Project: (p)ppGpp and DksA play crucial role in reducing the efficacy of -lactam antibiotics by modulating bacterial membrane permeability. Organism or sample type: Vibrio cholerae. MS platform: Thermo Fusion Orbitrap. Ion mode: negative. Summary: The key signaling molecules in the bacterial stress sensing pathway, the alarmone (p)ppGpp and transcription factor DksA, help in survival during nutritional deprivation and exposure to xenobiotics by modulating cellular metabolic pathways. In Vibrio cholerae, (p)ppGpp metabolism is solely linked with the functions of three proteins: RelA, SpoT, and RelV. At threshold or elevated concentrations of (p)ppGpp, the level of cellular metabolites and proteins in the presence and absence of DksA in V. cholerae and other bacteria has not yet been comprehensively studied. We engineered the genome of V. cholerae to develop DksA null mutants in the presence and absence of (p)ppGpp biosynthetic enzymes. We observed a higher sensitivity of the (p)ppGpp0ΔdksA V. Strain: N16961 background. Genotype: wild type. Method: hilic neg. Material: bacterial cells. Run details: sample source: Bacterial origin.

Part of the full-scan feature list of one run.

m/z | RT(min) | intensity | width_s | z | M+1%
161.045 | 3.01 | 1.9e4 | 9 | - | -
88.004 | 3.01 | 1.6e4 | 20 | - | -
332.183 | 3.01 | 1.6e4 | 7 | - | -
113.035 | 3.01 | 1.4e4 | 9 | - | -
144.030 | 3.01 | 1.3e4 | 12 | - | -
275.018 | 3.01 | 6.6e3 | 9 | - | -
227.140 | 3.04 | 4.7e4 | 12 | - | -
244.130 | 3.04 | 4.2e4 | 7 | - | -
171.066 | 3.04 | 4.1e4 | 12 | - | -
245.971 | 3.04 | 3.7e4 | 7 | - | -
246.998 | 3.04 | 3.5e4 | 7 | - | -
250.973 | 3.04 | 3.2e4 | 14 | - | -
313.079 | 3.04 | 3.2e4 | 5 | - | -
293.911 | 3.04 | 3.2e4 | 9 | - | -
187.109 | 3.04 | 3.1e4 | 9 | - | -
129.019 | 3.04 | 2.5e4 | 14 | - | -
157.014 | 3.04 | 2.0e4 | 11 | - | -
200.056 | 3.04 | 1.8e4 | 7 | - | -
298.177 | 3.04 | 1.8e4 | 9 | - | -
144.066 | 3.04 | 1.6e4 | 11 | - | -
163.061 | 3.04 | 1.6e4 | 11 | - | -
252.970 | 3.04 | 1.6e4 | 11 | - | -
422.157 | 3.04 | 1.5e4 | 7 | - | -
328.188 | 3.04 | 1.5e4 | 11 | - | -
199.969 | 3.04 | 1.5e4 | 7 | - | -
231.024 | 3.04 | 1.5e4 | 7 | - | -
207.051 | 3.04 | 1.4e4 | 14 | - | -
159.030 | 3.04 | 9.3e3 | 14 | - | -
111.009 | 3.04 | 9.2e3 | 11 | - | -
144.045 | 3.04 | 9.1e3 | 158 | - | -
248.174 | 3.04 | 8.5e3 | 186 | - | -
173.045 | 3.04 | 7.8e3 | 7 | - | -
224.056 | 3.04 | 6.1e3 | 21 | - | -
156.067 | 3.04 | 5.2e3 | 18 | - | -
82.030 | 3.04 | 5.1e3 | 18 | - | -
132.900 | 3.07 | 2.7e4 | 14 | - | -
304.152 | 3.07 | 2.2e4 | 9 | - | -
392.183 | 3.07 | 1.7e4 | 12 | - | -
175.072 | 3.07 | 1.4e4 | 9 | - | -
269.249 | 3.07 | 1.4e4 | 151 | - | -
145.014 | 3.07 | 1.2e4 | 11 | - | -
160.911 | 3.07 | 1.0e4 | 74 | - | -
255.089 | 3.07 | 9.4e3 | 18 | - | -
127.076 | 3.07 | 8.7e3 | 27 | - | -
343.000 | 3.07 | 7.4e3 | 21 | - | -
408.946 | 3.07 | 6.8e3 | 188 | - | -
400.835 | 3.07 | 6.1e3 | 12 | - | -
326.903 | 3.07 | 5.8e3 | 11 | - | -
324.906 | 3.07 | 5.3e3 | 9 | - | -
97.041 | 3.07 | 4.9e3 | 27 | - | -
323.089 | 3.10 | 4.4e4 | 7 | - | -
141.924 | 3.10 | 2.7e4 | 135 | - | -
97.066 | 3.10 | 1.9e4 | 7 | - | -
358.199 | 3.10 | 1.7e4 | 9 | - | -
332.162 | 3.10 | 1.7e4 | 9 | - | -
277.992 | 3.10 | 1.2e4 | 14 | - | -
126.017 | 3.10 | 1.0e4 | 41 | - | -
234.999 | 3.10 | 7.7e3 | 12 | - | -
99.045 | 3.10 | 7.7e3 | 62 | - | -
114.980 | 3.10 | 6.3e3 | 7 | - | -
242.221 | 3.10 | 5.9e3 | 20 | - | -
207.139 | 3.10 | 5.3e3 | 28 | - | -
118.041 | 3.10 | 5.0e3 | 25 | - | -
356.851 | 3.13 | 4.4e4 | 7 | - | -
358.848 | 3.13 | 3.9e4 | 7 | - | -
284.916 | 3.13 | 3.5e4 | 7 | - | -
113.024 | 3.13 | 3.0e4 | 16 | - | -
205.160 | 3.13 | 2.7e4 | 163 | - | -
432.781 | 3.13 | 2.5e4 | 7 | - | -
103.004 | 3.13 | 2.5e4 | 58 | - | -
193.012 | 3.13 | 2.2e4 | 7 | - | -
137.892 | 3.13 | 2.2e4 | 14 | - | -
244.963 | 3.13 | 2.2e4 | 7 | - | -
430.784 | 3.13 | 2.1e4 | 7 | - | -
467.244 | 3.13 | 2.1e4 | 46 | - | -
266.945 | 3.13 | 2.0e4 | 7 | - | -
98.967 | 3.13 | 2.0e4 | 18 | - | -
506.714 | 3.13 | 1.9e4 | 7 | - | -
375.131 | 3.13 | 1.8e4 | 20 | - | -
340.877 | 3.13 | 1.6e4 | 7 | - | -
270.955 | 3.13 | 1.5e4 | 7 | - | -
136.893 | 3.13 | 1.3e4 | 14 | - | -
279.233 | 3.13 | 1.2e4 | 168 | - | -
342.874 | 3.13 | 1.2e4 | 7 | - | -
309.938 | 3.13 | 1.1e4 | 7 | - | -
158.912 | 3.13 | 1.0e4 | 28 | - | -
238.801 | 3.13 | 7.2e3 | 16 | - | -
293.003 | 3.13 | 6.7e3 | 32 | - | -
411.108 | 3.15 | 2.9e4 | 14 | 1 | 24
119.017 | 3.15 | 1.8e4 | 74 | - | -
372.214 | 3.15 | 1.7e4 | 9 | - | -
213.985 | 3.15 | 1.4e4 | 9 | - | -
212.075 | 3.15 | 1.3e4 | 28 | - | -
83.050 | 3.15 | 1.2e4 | 7 | - | -
312.734 | 3.15 | 1.1e4 | 14 | - | -
357.719 | 3.15 | 1.0e4 | 28 | - | -
435.152 | 3.15 | 9.8e3 | 16 | - | -
96.009 | 3.15 | 9.2e3 | 133 | - | -
234.158 | 3.15 | 9.0e3 | 211 | - | -
118.927 | 3.15 | 8.2e3 | 57 | - | -
316.728 | 3.15 | 7.8e3 | 14 | - | -
385.307 | 3.15 | 7.5e3 | 9 | - | -
262.018 | 3.15 | 7.0e3 | 9 | - | -
200.174 | 3.15 | 6.4e3 | 53 | - | -
113.061 | 3.15 | 5.8e3 | 39 | - | -
388.664 | 3.15 | 5.6e3 | 9 | - | -
223.082 | 3.15 | 5.3e3 | 12 | - | -
242.985 | 3.18 | 4.3e4 | 73 | - | -
182.834 | 3.18 | 3.4e4 | 30 | - | -
184.831 | 3.18 | 3.1e4 | 32 | - | -
162.940 | 3.18 | 2.1e4 | 14 | - | -
359.716 | 3.18 | 1.8e4 | 23 | - | -
314.731 | 3.18 | 1.5e4 | 12 | - | -
244.982 | 3.18 | 1.5e4 | 34 | - | -
294.179 | 3.18 | 1.2e4 | 128 | - | -
329.153 | 3.18 | 1.2e4 | 35 | - | -
139.975 | 3.18 | 1.1e4 | 14 | - | -
177.092 | 3.18 | 9.8e3 | 167 | - | -
509.579 | 3.18 | 9.8e3 | 14 | - | -
507.581 | 3.18 | 9.4e3 | 21 | - | -
628.427 | 3.18 | 8.9e3 | 19 | - | -
298.757 | 3.18 | 8.0e3 | 14 | - | -
169.877 | 3.18 | 7.5e3 | 12 | - | -
435.646 | 3.18 | 7.2e3 | 27 | - | -
583.511 | 3.18 | 6.8e3 | 18 | - | -
168.858 | 3.18 | 6.6e3 | 28 | - | -
412.621 | 3.18 | 6.6e3 | 14 | - | -
217.880 | 3.18 | 6.4e3 | 11 | - | -
343.742 | 3.18 | 6.2e3 | 25 | - | -
511.576 | 3.18 | 6.1e3 | 11 | - | -
780.287 | 3.18 | 6.1e3 | 11 | - | -
102.064 | 3.18 | 5.6e3 | 18 | - | -
473.218 | 3.18 | 5.3e3 | 14 | - | -
159.103 | 3.18 | 5.2e3 | 21 | - | -
372.690 | 3.18 | 5.1e3 | 11 | - | -
293.066 | 3.18 | 5.1e3 | 11 | - | -
119.947 | 3.21 | 5.0e4 | 16 | - | -
314.726 | 3.21 | 2.3e4 | 30 | - | -
466.585 | 3.21 | 1.8e4 | 16 | - | -
690.381 | 3.21 | 1.6e4 | 16 | - | -
121.944 | 3.21 | 1.5e4 | 14 | - | -
704.357 | 3.21 | 1.5e4 | 14 | - | -
630.425 | 3.21 | 1.5e4 | 12 | - | -
542.515 | 3.21 | 1.3e4 | 11 | - | -
538.521 | 3.21 | 1.2e4 | 14 | - | -
634.419 | 3.21 | 1.2e4 | 16 | - | -
478.565 | 3.21 | 1.1e4 | 16 | - | -
285.783 | 3.21 | 9.9e3 | 32 | - | -
283.786 | 3.21 | 8.6e3 | 28 | - | -
702.360 | 3.21 | 8.2e3 | 9 | - | -
160.935 | 3.21 | 8.2e3 | 19 | - | -
672.410 | 3.21 | 8.1e3 | 9 | - | -
240.798 | 3.21 | 7.9e3 | 12 | - | -
766.311 | 3.21 | 7.6e3 | 11 | - | -
618.445 | 3.21 | 7.3e3 | 16 | - | -
136.997 | 3.21 | 7.0e3 | 96 | - | -
544.513 | 3.21 | 6.8e3 | 14 | - | -
507.221 | 3.21 | 6.6e3 | 12 | - | -
93.034 | 3.21 | 6.3e3 | 128 | - | -
240.952 | 3.21 | 5.7e3 | 14 | - | -
581.514 | 3.21 | 5.6e3 | 7 | - | -
493.605 | 3.21 | 5.6e3 | 9 | - | -
209.854 | 3.21 | 5.2e3 | 12 | - | -
216.908 | 3.21 | 5.1e3 | 18 | - | -
248.830 | 3.21 | 5.1e3 | 7 | - | -
491.607 | 3.21 | 5.0e3 | 9 | - | -
154.037 | 3.21 | 4.9e3 | 57 | - | -
632.422 | 3.24 | 1.6e4 | 14 | - | -
614.451 | 3.24 | 1.5e4 | 14 | - | -
616.448 | 3.24 | 1.4e4 | 14 | - | -
464.588 | 3.24 | 1.3e4 | 28 | - | -
433.649 | 3.24 | 7.8e3 | 16 | - | -
346.928 | 3.24 | 7.8e3 | 202 | - | -
764.313 | 3.24 | 7.3e3 | 11 | - | -
984.114 | 3.24 | 6.9e3 | 21 | - | -
372.988 | 3.24 | 6.8e3 | 197 | - | -
974.132 | 3.24 | 6.6e3 | 11 | - | -
388.658 | 3.24 | 6.2e3 | 25 | - | -
782.284 | 3.24 | 6.0e3 | 9 | - | -
298.752 | 3.24 | 5.6e3 | 7 | - | -
710.349 | 3.24 | 5.5e3 | 7 | - | -
302.746 | 3.24 | 5.5e3 | 11 | - | -
284.895 | 3.24 | 5.2e3 | 50 | - | -
267.233 | 3.24 | 5.1e3 | 30 | - | -
484.557 | 3.27 | 1.9e4 | 20 | - | -
208.935 | 3.30 | 8.5e3 | 50 | - | -
385.009 | 3.30 | 8.5e3 | 28 | - | -
143.915 | 3.30 | 6.3e3 | 19 | - | -
167.837 | 3.30 | 5.4e3 | 16 | - | -
390.294 | 3.30 | 5.3e3 | 32 | - | -
326.752 | 3.30 | 5.1e3 | 14 | - | -
254.080 | 3.33 | 3.0e4 | 9 | - | -
712.666 | 3.33 | 1.2e4 | 28 | - | -
256.077 | 3.33 | 1.1e4 | 7 | - | -
546.830 | 3.33 | 8.3e3 | 27 | - | -
124.040 | 3.33 | 5.3e3 | 41 | - | -
772.622 | 3.33 | 5.1e3 | 16 | - | -
377.986 | 3.33 | 5.1e3 | 23 | - | -
215.067 | 3.36 | 3.6e4 | 5 | - | -
368.025 | 3.36 | 1.7e4 | 30 | - | -
714.664 | 3.36 | 1.2e4 | 27 | - | -
281.099 | 3.36 | 1.1e4 | 9 | - | -
352.038 | 3.36 | 1.1e4 | 28 | - | -
676.708 | 3.36 | 1.0e4 | 32 | - | -
722.973 | 3.36 | 8.1e3 | 21 | - | -
468.248 | 3.36 | 6.2e3 | 82 | - | -
347.000 | 3.36 | 6.0e3 | 27 | - | -
267.127 | 3.36 | 5.3e3 | 23 | - | -
445.122 | 3.36 | 5.1e3 | 16 | - | -
108.021 | 3.39 | 7.2e3 | 59 | - | -
441.958 | 3.39 | 6.9e3 | 28 | - | -
826.570 | 3.39 | 6.8e3 | 25 | - | -
642.729 | 3.39 | 6.6e3 | 27 | - | -
100.933 | 3.39 | 6.0e3 | 46 | - | -
517.888 | 3.39 | 5.9e3 | 25 | - | -
620.763 | 3.39 | 5.8e3 | 23 | - | -
155.071 | 3.39 | 5.2e3 | 21 | - | -
449.012 | 3.42 | 2.0e4 | 27 | - | -
548.827 | 3.42 | 1.1e4 | 30 | - | -
674.711 | 3.42 | 1.1e4 | 30 | - | -
758.949 | 3.42 | 6.6e3 | 23 | - | -
158.127 | 3.42 | 6.3e3 | 174 | - | -
463.028 | 3.42 | 5.4e3 | 28 | - | -
672.713 | 3.42 | 5.3e3 | 12 | - | -
113.061 | 3.42 | 5.1e3 | 41 | - | -
788.597 | 3.42 | 5.0e3 | 23 | - | -
571.131 | 3.45 | 3.6e4 | 27 | - | -
325.032 | 3.45 | 3.3e4 | 28 | - | -
400.962 | 3.45 | 1.6e4 | 28 | - | -
135.971 | 3.45 | 1.5e4 | 89 | - | -
352.051 | 3.45 | 7.9e3 | 32 | - | -
649.040 | 3.45 | 6.9e3 | 19 | - | -
716.661 | 3.45 | 6.8e3 | 30 | - | -
72.009 | 3.45 | 6.5e3 | 28 | - | -
970.137 | 3.45 | 5.9e3 | 28 | - | -
155.911 | 3.45 | 5.1e3 | 19 | - | -
378.980 | 3.48 | 3.3e4 | 32 | - | -
304.048 | 3.48 | 1.1e4 | 28 | - | -
397.080 | 3.48 | 1.1e4 | 30 | - | -
526.845 | 3.48 | 8.4e3 | 28 | - | -
182.930 | 3.48 | 8.3e3 | 34 | - | -
550.825 | 3.48 | 7.7e3 | 23 | - | -
436.939 | 3.48 | 7.4e3 | 32 | - | -
348.998 | 3.48 | 6.9e3 | 25 | - | -
506.971 | 3.48 | 6.0e3 | 21 | - | -
900.503 | 3.48 | 5.3e3 | 16 | - | -
750.640 | 3.48 | 5.3e3 | 27 | - | -
748.643 | 3.48 | 5.1e3 | 18 | - | -
732.669 | 3.48 | 5.0e3 | 12 | - | -
488.871 | 3.51 | 4.0e4 | 28 | 1 | 13
450.916 | 3.51 | 2.9e4 | 30 | - | -
638.734 | 3.51 | 1.4e4 | 28 | - | -
185.057 | 3.51 | 9.7e3 | 14 | - | -
602.775 | 3.51 | 8.4e3 | 28 | - | -
434.942 | 3.51 | 7.7e3 | 25 | - | -
720.994 | 3.51 | 7.4e3 | 23 | - | -
169.877 | 3.51 | 7.2e3 | 18 | - | -
660.734 | 3.51 | 7.0e3 | 27 | - | -
698.690 | 3.51 | 6.5e3 | 27 | - | -
433.038 | 3.51 | 5.6e3 | 23 | - | -
631.069 | 3.51 | 5.0e3 | 12 | - | -
424.968 | 3.54 | 2.5e4 | 28 | - | -
566.798 | 3.54 | 1.8e4 | 28 | - | -
562.804 | 3.54 | 1.6e4 | 30 | - | -
609.087 | 3.54 | 1.6e4 | 25 | - | -
622.760 | 3.54 | 1.2e4 | 28 | - | -
647.061 | 3.54 | 9.9e3 | 25 | - | -
514.913 | 3.54 | 7.9e3 | 21 | - | -
406.949 | 3.54 | 7.2e3 | 179 | - | -
808.599 | 3.54 | 7.1e3 | 28 | - | -
868.859 | 3.54 | 6.9e3 | 16 | - | -
568.796 | 3.54 | 6.9e3 | 28 | - | -
289.000 | 3.54 | 6.8e3 | 16 | - | -
476.892 | 3.54 | 6.5e3 | 25 | - | -
268.071 | 3.57 | 4.9e4 | 28 | - | -
490.869 | 3.57 | 4.5e4 | 28 | 1 | 14
438.983 | 3.57 | 1.7e4 | 28 | - | -
349.077 | 3.57 | 1.4e4 | 30 | - | -
474.895 | 3.57 | 1.3e4 | 32 | - | -
500.898 | 3.57 | 8.0e3 | 30 | - | -
408.994 | 3.57 | 6.9e3 | 21 | - | -
116.080 | 3.57 | 6.7e3 | 172 | - | -
508.929 | 3.57 | 6.6e3 | 25 | - | -
596.877 | 3.57 | 6.4e3 | 23 | - | -
532.974 | 3.57 | 6.3e3 | 21 | - | -
524.942 | 3.57 | 6.1e3 | 23 | - | -
267.020 | 3.57 | 5.6e3 | 23 | - | -
188.972 | 3.57 | 5.0e3 | 21 | - | -
376.983 | 3.60 | 4.2e4 | 30 | - | -
173.082 | 3.60 | 3.3e4 | 12 | - | -
188.093 | 3.60 | 2.8e4 | 11 | - | -
573.111 | 3.60 | 2.5e4 | 25 | - | -
454.910 | 3.60 | 1.5e4 | 28 | - | -
640.731 | 3.60 | 1.4e4 | 30 | - | -
418.933 | 3.60 | 1.3e4 | 30 | - | -
327.029 | 3.60 | 1.2e4 | 28 | - | -
426.965 | 3.60 | 1.1e4 | 27 | - | -
331.073 | 3.60 | 1.1e4 | 30 | - | -
573.128 | 3.60 | 1.1e4 | 23 | - | -
678.705 | 3.60 | 8.5e3 | 25 | - | -
574.830 | 3.60 | 6.7e3 | 23 | - | -
718.997 | 3.60 | 6.7e3 | 23 | - | -
624.757 | 3.60 | 6.3e3 | 30 | - | -
598.875 | 3.60 | 5.7e3 | 19 | - | -
257.240 | 3.60 | 5.4e3 | 76 | - | -
452.913 | 3.63 | 3.5e4 | 28 | - | -
535.155 | 3.63 | 3.0e4 | 25 | 1 | 19
335.061 | 3.63 | 1.7e4 | 28 | - | -
683.020 | 3.63 | 1.3e4 | 25 | - | -
434.996 | 3.63 | 1.3e4 | 27 | - | -
472.897 | 3.63 | 1.3e4 | 28 | - | -
647.043 | 3.63 | 1.1e4 | 25 | - | -
645.064 | 3.63 | 1.1e4 | 25 | - | -
498.900 | 3.63 | 1.1e4 | 28 | - | -
685.017 | 3.63 | 1.0e4 | 25 | - | -
522.945 | 3.63 | 1.0e4 | 25 | - | -
658.737 | 3.63 | 9.0e3 | 28 | - | -
572.135 | 3.63 | 8.9e3 | 25 | - | -
399.077 | 3.63 | 7.8e3 | 30 | - | -
477.935 | 3.63 | 5.4e3 | 25 | - | -
345.001 | 3.63 | 5.4e3 | 21 | - | -
291.027 | 3.63 | 5.3e3 | 16 | - | -
564.801 | 3.66 | 2.8e4 | 28 | - | -
306.051 | 3.66 | 2.6e4 | 32 | - | -
135.031 | 3.66 | 2.6e4 | 28 | - | -
398.965 | 3.66 | 1.8e4 | 28 | - | -
720.976 | 3.66 | 1.1e4 | 25 | - | -
600.778 | 3.66 | 9.2e3 | 30 | - | -
314.885 | 3.66 | 8.6e3 | 60 | - | -
440.981 | 3.66 | 8.2e3 | 23 | - | -
524.848 | 3.66 | 7.9e3 | 25 | - | -
696.693 | 3.66 | 7.5e3 | 28 | - | -
380.977 | 3.66 | 6.6e3 | 28 | - | -
417.940 | 3.66 | 5.9e3 | 28 | - | -
528.843 | 3.66 | 5.6e3 | 25 | - | -
231.135 | 3.69 | 1.7e4 | 12 | - | -
164.839 | 3.72 | 1.3e4 | 9 | - | -
215.033 | 3.72 | 6.1e3 | 12 | - | -
240.952 | 3.72 | 5.8e3 | 32 | - | -
309.859 | 3.72 | 5.1e3 | 32 | - | -
158.847 | 3.72 | 4.9e3 | 41 | - | -
187.098 | 3.75 | 2.4e4 | 14 | - | -
133.015 | 3.75 | 1.6e4 | 21 | - | -
115.921 | 3.75 | 1.5e4 | 51 | - | -
216.099 | 3.75 | 9.6e3 | 12 | - | -
384.831 | 3.75 | 8.9e3 | 43 | - | -
210.932 | 3.75 | 5.8e3 | 12 | - | -
185.082 | 3.75 | 5.4e3 | 23 | - | -
466.585 | 3.78 | 1.8e4 | 28 | - | -
333.884 | 3.78 | 1.5e4 | 21 | - | -
300.869 | 3.78 | 1.4e4 | 51 | - | -
266.090 | 3.78 | 1.3e4 | 28 | - | -
286.854 | 3.78 | 1.2e4 | 57 | - | -
299.905 | 3.78 | 1.1e4 | 20 | - | -
310.898 | 3.78 | 8.2e3 | 85 | - | -
307.936 | 3.78 | 7.4e3 | 16 | - | -
337.879 | 3.78 | 7.1e3 | 14 | - | -
161.045 | 3.78 | 6.4e3 | 37 | - | -
170.024 | 3.78 | 6.2e3 | 55 | - | -
187.061 | 3.78 | 6.1e3 | 9 | - | -
330.700 | 3.81 | 4.5e4 | 80 | - | -
102.957 | 3.81 | 2.9e4 | 55 | - | -
110.900 | 3.81 | 2.1e4 | 64 | - | -
468.583 | 3.81 | 1.3e4 | 27 | - | -
278.822 | 3.81 | 1.1e4 | 53 | - | -
168.858 | 3.81 | 9.1e3 | 21 | - | -
317.910 | 3.81 | 7.5e3 | 18 | - | -
213.880 | 3.81 | 7.4e3 | 46 | - | -
762.317 | 3.81 | 6.8e3 | 14 | - | -
270.791 | 3.81 | 6.6e3 | 35 | - | -
364.773 | 3.81 | 6.5e3 | 46 | - | -
326.752 | 3.81 | 6.4e3 | 23 | - | -
243.978 | 3.81 | 6.3e3 | 16 | - | -
225.972 | 3.81 | 6.0e3 | 18 | - | -
172.958 | 3.81 | 5.7e3 | 28 | - | -
261.949 | 3.81 | 5.7e3 | 14 | - | -
281.934 | 3.81 | 5.4e3 | 12 | - | -
581.514 | 3.81 | 5.0e3 | 18 | - | -
480.562 | 3.83 | 2.7e4 | 73 | - | -
186.019 | 3.83 | 2.6e4 | 21 | - | -
484.557 | 3.83 | 2.1e4 | 73 | - | -
706.355 | 3.83 | 1.8e4 | 20 | - | -
164.839 | 3.83 | 1.8e4 | 18 | - | -
223.975 | 3.83 | 1.6e4 | 21 | - | -
404.632 | 3.83 | 1.6e4 | 21 | - | -
290.841 | 3.83 | 1.6e4 | 51 | - | -
276.825 | 3.83 | 1.3e4 | 34 | - | -
672.410 | 3.83 | 9.5e3 | 18 | - | -
145.950 | 3.83 | 9.3e3 | 28 | - | -
366.770 | 3.83 | 8.4e3 | 101 | - | -
173.004 | 3.83 | 8.3e3 | 21 | - | -
544.513 | 3.83 | 7.4e3 | 27 | - | -
412.622 | 3.83 | 7.1e3 | 21 | - | -
992.103 | 3.83 | 7.1e3 | 23 | - | -
358.199 | 3.83 | 6.7e3 | 14 | - | -
118.969 | 3.83 | 6.7e3 | 53 | - | -
780.288 | 3.83 | 6.6e3 | 23 | - | -
502.657 | 3.83 | 6.0e3 | 16 | - | -
155.911 | 3.83 | 5.9e3 | 9 | - | -
250.822 | 3.83 | 5.7e3 | 46 | - | -
